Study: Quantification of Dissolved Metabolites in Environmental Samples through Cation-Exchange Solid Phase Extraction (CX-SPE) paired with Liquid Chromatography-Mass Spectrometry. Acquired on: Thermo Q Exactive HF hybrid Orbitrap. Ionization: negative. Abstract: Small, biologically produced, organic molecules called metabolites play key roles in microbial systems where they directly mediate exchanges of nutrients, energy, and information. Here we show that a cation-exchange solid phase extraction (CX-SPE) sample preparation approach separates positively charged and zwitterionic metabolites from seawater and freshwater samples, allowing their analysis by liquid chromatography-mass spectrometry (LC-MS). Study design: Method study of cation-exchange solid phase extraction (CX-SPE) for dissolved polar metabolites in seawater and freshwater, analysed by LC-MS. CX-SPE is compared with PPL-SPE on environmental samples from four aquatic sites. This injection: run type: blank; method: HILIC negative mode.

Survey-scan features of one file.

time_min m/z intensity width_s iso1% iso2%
8.11 160.842 5.9e5 19 - -
8.11 290.007 5.0e5 20 - -
8.12 158.844 3.1e5 19 - -
8.15 140.918 4.5e6 22 2 101
8.15 184.823 4.6e5 23 - -
8.15 292.005 4.4e5 21 - -
8.17 61.001 4.5e5 49 - -
8.23 218.896 1.2e6 21 - -
8.23 358.874 7.8e5 21 - -
8.25 252.884 1.5e6 28 - -
8.25 356.876 8.0e5 21 - -
8.25 305.680 5.2e5 28 - -
8.25 256.086 3.4e5 82 - -
8.25 214.082 2.9e5 21 - -
8.29 254.882 1.7e6 34 - -
8.31 61.987 1.4e6 19 - -
8.32 77.968 2.8e5 411 - -
8.34 330.862 7.5e5 8 18 102
8.53 154.947 1.2e6 23 - -
8.57 248.974 3.7e7 16 2 -
8.57 166.054 2.5e7 532 - -
8.57 80.916 1.2e7 4 - -
8.57 106.040 1.1e7 5 5 3
8.57 78.918 1.1e7 4 - -
8.57 107.035 7.1e6 5 4 -
8.57 61.987 4.8e6 21 - -
8.57 132.056 3.8e6 5 7 -
8.57 121.051 3.2e6 3 4 -
8.57 109.040 2.7e6 5 5 -
8.57 145.051 2.4e6 4 7 -
8.57 82.040 2.2e6 4 - -
8.57 83.024 1.9e6 114 - -
8.57 171.067 1.7e6 4 - -
8.57 66.009 1.7e6 3 - -
8.57 131.035 1.6e6 5 - -
8.57 91.029 1.4e6 4 6 -
8.57 157.051 1.4e6 5 - -
8.57 148.051 1.3e6 5 - -
8.57 118.040 1.3e6 5 - -
8.57 133.051 1.3e6 5 - -
8.57 120.056 1.2e6 5 5 11
8.57 130.040 1.2e6 4 6 -
8.57 134.035 1.2e6 5 - -
8.57 159.067 1.2e6 5 9 -
8.57 173.083 1.1e6 4 - -
8.57 163.062 1.0e6 5 - -
8.57 147.067 1.0e6 5 - -
8.57 136.051 9.9e5 5 - -
8.57 90.009 8.8e5 5 - -
8.57 122.035 8.5e5 5 - -
8.57 105.045 8.0e5 5 - -
8.57 200.094 7.7e5 4 - -
8.57 186.078 7.6e5 5 7 -
8.57 135.067 7.5e5 4 - -
8.57 175.062 7.4e5 5 - -
8.57 150.067 7.0e5 5 - -
8.57 108.019 6.8e5 4 - -
8.57 92.024 6.4e5 7 - -
8.57 179.057 6.4e5 3 - -
8.57 206.047 6.3e5 237 - -
8.57 142.916 6.3e5 4 - -
8.57 146.072 6.2e5 5 - -
8.57 189.078 5.7e5 5 - -
8.57 140.918 5.7e5 4 - -
8.57 162.067 5.6e5 5 - -
8.57 172.062 5.4e5 5 - -
8.57 202.073 5.3e5 5 - -
8.57 144.056 5.1e5 5 - -
8.57 96.959 5.0e5 25 - -
8.57 225.089 4.9e5 4 - -
8.57 124.051 4.7e5 5 - -
8.57 185.083 4.7e5 4 - -
8.57 198.078 4.6e5 5 - -
8.57 95.024 4.5e5 5 - -
8.57 138.066 4.5e5 5 - -
8.57 149.046 4.4e5 5 - -
8.57 134.072 4.2e5 4 - -
8.57 108.056 4.1e5 5 - -
8.57 160.062 4.1e5 4 - -
8.57 187.062 3.9e5 5 - -
8.57 184.062 3.9e5 5 - -
8.57 177.078 3.8e5 5 - -
8.57 100.985 3.8e5 157 - -
8.57 183.067 3.7e5 6 - -
8.57 222.765 3.6e5 6 - -
8.57 216.089 3.5e5 5 - -
8.57 174.078 3.4e5 6 - -
8.57 210.078 3.4e5 4 - -
8.57 161.046 3.2e5 5 - -
8.57 160.051 3.1e5 5 - -
8.57 148.952 3.0e5 12 - -
8.57 93.008 2.8e5 4 - -
8.59 119.024 2.9e5 4 - -
8.64 172.957 2.9e6 23 - -
8.70 80.916 2.8e6 8 - -
8.70 66.009 4.4e5 8 - -
8.70 122.035 3.9e5 5 - -
8.72 91.029 8.0e5 28 - -
8.81 165.019 4.1e5 56 - -
8.86 121.051 6.8e5 5 - -
8.86 197.808 3.5e5 3 - -
8.86 66.009 3.1e5 5 - -
8.87 224.013 3.0e5 21 - -
8.91 167.836 5.8e5 43 - -
8.98 61.001 3.1e5 23 - -
9.06 80.916 8.8e5 4 - -
9.06 78.918 6.8e5 4 - -
9.06 66.009 4.0e5 6 - -
9.06 122.035 3.1e5 10 - -
9.11 91.029 6.2e5 21 - -
9.11 92.024 4.8e5 29 - -
9.11 171.066 4.5e5 14 10 -
9.15 134.894 4.9e5 57 - -
9.17 187.097 4.8e5 10 11 -
9.19 132.867 9.1e5 59 - -
9.23 208.934 6.1e6 43 - -
9.23 210.932 2.4e6 44 - -
9.23 223.029 3.3e5 48 - -
9.23 130.995 3.2e5 19 - -
9.25 225.026 3.2e5 45 - -
9.26 209.934 6.0e5 48 - -
9.26 170.996 4.9e5 35 - -
9.29 257.939 3.4e5 59 - -
9.31 61.987 2.8e6 20 - -
9.31 107.035 2.6e6 5 5 -
9.31 121.051 1.1e6 4 5 -
9.31 80.916 1.1e6 4 - -
9.31 78.918 8.4e5 4 - -
9.31 162.838 7.8e5 4 - -
9.31 131.035 6.6e5 5 6 22
9.31 66.009 6.5e5 4 - -
9.31 134.864 5.7e5 60 - -
9.31 133.051 5.4e5 6 8 17
9.31 247.061 4.7e5 45 - -
9.31 122.035 4.3e5 4 - -
9.31 90.009 3.9e5 4 - -
9.31 108.019 3.0e5 4 - -
9.37 61.987 2.3e6 5 - -
9.43 330.920 1.2e6 38 27 -
9.43 312.909 8.0e5 42 24 43
9.43 128.998 4.7e5 44 - -
9.43 329.923 3.3e5 35 - -
9.45 130.995 3.3e5 27 - -
9.48 96.921 4.1e5 29 - -
9.62 88.003 3.0e5 25 - -
9.64 91.029 3.0e5 8 - -
9.64 162.838 2.9e5 4 - -
9.65 70.945 8.0e5 39 - -
9.65 72.942 6.8e5 37 - -
9.67 246.057 5.7e6 48 - -
9.67 248.054 2.1e6 46 8 6
9.67 98.966 1.2e6 37 - -
9.68 196.065 1.8e6 48 7 -
9.68 96.921 4.6e5 12 - -
9.70 92.927 3.8e6 39 - -
9.70 96.969 2.8e6 38 - -
9.70 94.924 2.7e6 38 - -
9.71 61.987 2.8e6 21 - -
9.71 184.007 2.9e5 39 - -
9.73 258.921 6.2e5 34 - -
9.73 332.916 5.5e5 34 16 12
9.75 88.003 3.2e5 7 - -
9.76 140.071 3.3e5 6 - -
9.78 169.833 6.8e5 8 - -
9.78 171.831 3.8e5 7 - -
9.81 286.912 1.2e6 12 - -
9.81 288.909 5.3e5 12 - -
9.82 80.964 5.8e5 87 - -
9.84 168.050 6.4e5 66 - -
9.84 215.074 3.3e5 708 - -
9.87 212.075 6.2e7 708 11 4
9.87 61.987 2.3e6 10 - -
9.89 109.040 1.1e6 29 - -
9.90 61.017 3.8e5 5 - -
9.93 61.001 3.9e5 44 - -
10.00 166.054 1.4e7 75 5 -
10.01 91.029 7.2e5 26 - -
10.01 82.040 5.9e5 191 - -
10.01 65.013 5.7e5 15 - -
10.01 206.047 3.3e5 68 - -
10.04 128.032 1.5e6 11 - -
10.57 135.944 7.6e5 195 - -
10.60 129.018 5.8e5 10 7 -
10.62 61.987 2.3e6 17 - -
10.63 91.029 8.5e5 60 - -
10.63 120.056 4.8e5 124 - -
10.63 131.035 4.6e5 5 - -
10.70 195.051 3.2e5 54 9 -
10.70 121.029 3.1e5 58 - -
10.78 61.996 3.5e5 77 - -
10.83 61.987 2.1e6 11 - -
10.84 76.969 4.1e6 103 - -
10.96 137.940 3.0e5 192 - -
10.97 61.987 1.9e6 77 - -
10.97 115.003 4.7e5 11 7 -
11.05 95.979 1.4e6 102 - -
11.05 232.925 9.6e5 98 - -
11.05 174.954 3.7e5 94 - -
11.15 77.968 3.0e5 101 - -
11.20 94.980 2.8e7 103 - -
11.20 96.976 1.0e6 102 - -
11.25 172.957 5.3e6 94 - -
11.26 173.957 5.2e5 93 - -
11.28 154.947 2.3e6 95 - -
11.29 61.001 3.9e5 80 - -
11.36 116.928 3.8e5 10 - -
11.54 61.017 3.2e5 6 - -
11.56 165.019 1.4e6 15 9 -
11.57 121.029 6.0e5 16 - -
11.61 105.045 4.2e5 161 - -
11.67 100.985 5.0e5 123 - -
11.87 91.029 7.7e5 41 - -
12.02 294.904 3.2e5 72 - -
12.02 188.939 3.0e5 142 - -
12.18 91.029 6.7e5 8 - -
12.18 122.967 3.6e5 244 - -
12.25 91.029 6.1e5 5 - -
12.30 228.932 5.1e5 134 - -
12.33 91.029 7.5e5 12 - -
12.40 96.959 3.2e5 29 - -
12.45 100.985 5.2e5 439 - -
12.48 162.959 4.2e5 158 - -
12.48 96.976 3.4e5 25 - -
12.65 353.150 3.7e6 10 1 2
12.65 91.029 1.0e6 12 - -
12.65 122.035 4.1e5 14 - -
12.65 375.132 3.1e5 11 - -
12.66 352.146 4.9e5 10 - -
12.71 147.029 3.7e5 23 - -
12.73 121.043 5.1e6 8 4 1
12.73 77.053 4.0e5 8 - -
12.74 117.018 4.1e5 10 - -
12.81 91.029 7.1e5 12 - -
12.81 65.013 6.6e5 6 - -
12.81 122.035 3.1e5 7 - -
12.81 66.009 2.9e5 6 - -
12.84 96.976 3.8e5 43 - -
12.89 61.987 1.7e6 49 - -
12.95 91.029 7.7e5 19 - -
12.96 131.035 4.5e5 25 - -
13.14 61.987 1.6e6 8 - -
13.18 172.957 1.4e6 114 - -
13.19 133.013 1.4e6 18 4 -
13.21 61.987 1.6e6 54 - -
13.23 154.947 5.8e5 116 - -
13.23 96.959 4.2e5 52 - -
13.23 61.996 3.0e5 99 - -
13.24 76.969 1.6e6 451 - -
13.26 95.979 5.8e5 117 - -
13.26 103.003 4.0e5 12 - -
13.27 122.035 3.3e5 8 - -
13.32 96.976 3.7e5 6 - -
13.37 96.976 3.8e5 76 - -
13.70 91.029 9.5e5 33 - -
13.70 66.009 3.3e5 7 - -
13.97 131.035 6.3e5 99 - -
14.20 91.029 9.4e5 34 - -
14.20 92.024 5.7e5 82 - -
14.22 82.029 4.3e5 113 - -
14.23 61.987 1.4e6 12 - -
14.30 135.944 4.6e5 29 - -
14.31 95.979 5.1e5 136 - -
14.35 118.008 6.3e5 42 - -
14.41 118.008 6.5e5 8 - -
14.43 135.944 4.8e5 8 - -
14.49 122.035 4.3e5 50 - -
14.51 148.051 5.1e5 97 - -
14.51 82.040 5.0e5 121 - -
14.51 130.040 4.6e5 44 - -
14.51 123.055 3.5e5 142 - -
14.53 68.013 5.2e5 113 - -
14.64 61.987 1.2e6 6 - -
14.66 135.944 5.1e5 46 - -
14.71 98.955 4.8e5 13 - -
14.75 88.987 1.2e6 22 - -
14.82 61.017 3.5e5 7 - -
14.88 61.987 1.1e6 12 - -
14.90 96.959 1.4e7 29 - -
14.90 118.941 8.7e5 34 - -
14.90 98.955 6.0e5 18 - -
15.22 82.040 4.3e5 21 - -
15.30 61.987 1.2e6 27 - -
15.64 61.987 1.2e6 11 - -
15.79 80.964 6.7e5 336 - -
15.79 105.045 5.4e5 45 - -
15.90 92.024 7.5e5 50 5 -
15.90 81.045 4.9e5 91 - -
15.90 66.009 3.8e5 17 - -
15.90 108.019 3.2e5 27 - -
15.91 61.987 1.2e6 31 - -
15.91 120.056 6.3e5 33 - -
15.91 61.996 3.6e5 140 - -
15.91 61.017 3.1e5 21 - -
15.96 130.040 6.2e5 40 - -
15.96 82.040 5.8e5 56 - -
15.96 122.035 5.8e5 62 - -
15.96 118.040 5.6e5 54 7 -
15.96 105.045 5.6e5 42 - -
15.96 90.009 3.9e5 17 - -
16.12 194.906 9.0e5 28 - -
16.14 116.928 1.9e6 30 - -
16.14 134.894 3.7e5 29 - -
16.38 61.987 1.0e6 7 - -
16.44 95.979 4.0e5 258 - -
16.51 61.987 9.2e5 5 - -
16.56 61.987 9.1e5 4 - -
16.67 105.045 4.8e5 17 - -
16.72 61.987 9.7e5 9 - -
16.78 61.987 9.8e5 4 - -
16.90 61.987 9.7e5 8 - -
16.91 105.045 5.1e5 12 - -
16.91 122.035 4.9e5 14 - -
16.98 61.017 3.1e5 5 - -
17.07 61.987 1.1e6 21 - -
17.07 82.029 5.3e5 104 5 -
17.09 86.024 3.8e5 147 - -
17.34 61.001 3.2e5 9 - -
17.36 61.987 1.0e6 7 - -
17.46 61.987 9.2e5 6 - -
17.59 120.056 6.9e5 56 - -
17.59 122.035 6.2e5 40 - -
17.59 130.040 5.1e5 64 - -
17.59 61.001 2.9e5 9 - -
17.60 80.964 6.6e5 65 - -
17.62 61.987 1.2e6 10 - -
17.68 61.996 3.0e5 16 - -
17.71 61.001 3.9e5 55 - -
17.82 61.017 3.0e5 29 - -
17.92 130.040 6.3e5 24 - -
17.92 118.040 6.0e5 71 - -
18.02 92.024 7.7e5 50 - -
18.02 82.029 5.9e5 37 - -
18.03 81.045 5.0e5 95 - -
18.03 90.009 4.0e5 55 - -
18.18 61.987 1.1e6 5 - -
18.34 61.987 1.0e6 13 - -
18.45 61.017 3.0e5 8 - -
18.55 82.029 6.0e5 58 - -
18.61 157.015 7.1e5 707 - -
18.61 61.001 4.6e5 17 - -
18.63 61.987 1.1e6 13 - -
18.63 80.964 6.1e5 68 - -
18.64 61.996 2.9e5 9 - -
18.67 61.001 3.2e5 5 - -
18.77 61.987 1.0e6 10 - -
18.77 68.013 8.1e5 115 - -
18.77 92.024 7.9e5 57 - -
18.77 120.056 7.8e5 20 - -
18.77 130.040 6.0e5 41 - -
18.77 81.045 5.1e5 47 6 -
18.77 124.051 3.7e5 123 - -
18.91 61.997 2.9e5 5 - -
18.98 120.056 6.1e5 10 - -
18.99 61.987 1.0e6 11 - -
19.06 61.996 2.9e5 11 - -
19.09 61.987 1.0e6 9 - -
19.17 92.024 7.2e5 5 - -
19.17 120.056 7.0e5 13 - -
19.23 61.987 9.3e5 7 - -
19.33 81.045 4.7e5 12 - -
19.35 120.056 6.3e5 9 - -
19.35 130.040 5.3e5 37 - -
19.36 61.987 1.0e6 4 - -
19.38 61.017 3.3e5 7 - -
19.45 86.024 4.5e5 124 - -
19.49 61.987 9.8e5 8 - -
19.51 100.985 4.2e5 19 - -
19.57 61.001 3.8e5 41 - -
19.59 61.987 9.9e5 6 - -
19.61 100.985 4.0e5 9 - -
19.62 80.964 4.9e5 33 - -
19.68 61.987 9.3e5 10 - -
19.68 61.017 2.9e5 5 - -
19.76 91.029 1.5e6 149 - -
19.76 82.029 8.4e5 62 - -
19.76 124.051 4.2e5 25 - -
19.89 120.056 7.3e5 21 - -
19.89 107.024 5.5e5 56 - -
19.99 65.013 1.2e6 61 - -
19.99 122.035 9.7e5 64 - -
19.99 92.024 9.0e5 66 6 -
19.99 120.056 8.7e5 9 - -
19.99 81.045 6.4e5 55 7 -
19.99 80.964 5.5e5 14 - -
19.99 124.051 5.1e5 20 6 -
19.99 107.043 5.0e5 219 - -
19.99 86.024 4.9e5 57 - -
19.99 133.051 4.8e5 162 9 -
19.99 144.056 3.0e5 103 - -
19.99 137.035 2.9e5 61 - -
20.04 186.078 3.9e5 137 - -
20.05 61.987 1.0e6 12 - -
20.10 82.029 6.7e5 21 - -
20.26 124.051 4.0e5 15 - -
20.31 61.002 3.3e5 5 - -
20.34 61.987 9.6e5 25 - -
20.39 250.948 7.5e5 409 - -
20.40 100.985 4.6e5 39 - -
20.66 107.024 6.3e5 6 - -
20.66 171.067 5.6e5 273 - -
